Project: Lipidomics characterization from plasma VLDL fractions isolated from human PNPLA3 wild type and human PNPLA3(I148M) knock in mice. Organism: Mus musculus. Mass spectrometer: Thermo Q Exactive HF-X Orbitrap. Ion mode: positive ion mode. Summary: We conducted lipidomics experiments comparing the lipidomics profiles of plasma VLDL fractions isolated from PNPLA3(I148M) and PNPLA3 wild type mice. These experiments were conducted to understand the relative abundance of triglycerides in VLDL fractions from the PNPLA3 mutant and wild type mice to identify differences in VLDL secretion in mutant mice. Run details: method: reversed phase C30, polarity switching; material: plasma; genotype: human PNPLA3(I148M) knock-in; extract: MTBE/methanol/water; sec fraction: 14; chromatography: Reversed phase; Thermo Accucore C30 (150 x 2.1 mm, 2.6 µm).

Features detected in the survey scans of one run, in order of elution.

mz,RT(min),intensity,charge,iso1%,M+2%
296.207,16.96,9.3e4,-,-,-
277.202,16.98,1.4e5,-,-,-
293.209,16.98,1.3e5,-,-,-
365.192,16.98,1.0e5,-,-,-
933.271,16.99,1.2e5,-,-,-
266.138,16.99,1.1e5,-,-,-
229.105,16.99,1.1e5,-,-,-
541.451,17.01,1.5e5,-,-,-
381.150,17.01,1.4e5,-,-,-
311.145,17.01,1.2e5,-,-,-
364.305,17.02,1.3e5,-,-,-
381.340,17.02,1.2e5,-,-,-
935.271,17.02,1.1e5,-,-,-
726.611,17.02,1.1e5,-,-,-
222.135,17.04,1.5e5,-,-,-
272.970,17.04,1.4e5,-,-,-
246.120,17.04,1.2e5,-,-,-
281.160,17.04,1.1e5,-,-,-
285.192,17.04,1.1e5,-,-,-
243.156,17.05,2.3e5,-,-,-
241.070,17.05,1.5e5,-,-,-
331.209,17.05,1.2e5,-,-,-
201.123,17.05,1.1e5,-,-,-
578.571,17.06,1.2e5,-,-,-
240.108,17.06,9.5e4,-,-,-
356.909,17.06,9.4e4,-,-,-
273.156,17.06,9.4e4,-,-,-
210.098,17.08,1.4e5,-,-,-
261.242,17.08,1.3e5,-,-,-
269.210,17.09,9.8e4,-,-,-
293.172,17.11,1.5e5,-,-,-
295.213,17.11,1.4e5,-,-,-
413.324,17.11,1.2e5,-,-,-
390.298,17.11,1.2e5,-,-,-
637.625,17.12,1.8e5,-,-,-
254.169,17.12,1.3e5,-,-,-
320.256,17.12,1.1e5,-,-,-
729.688,17.14,3.1e5,1,64,-
703.540,17.14,1.3e5,-,-,-
753.614,17.14,1.0e5,-,-,-
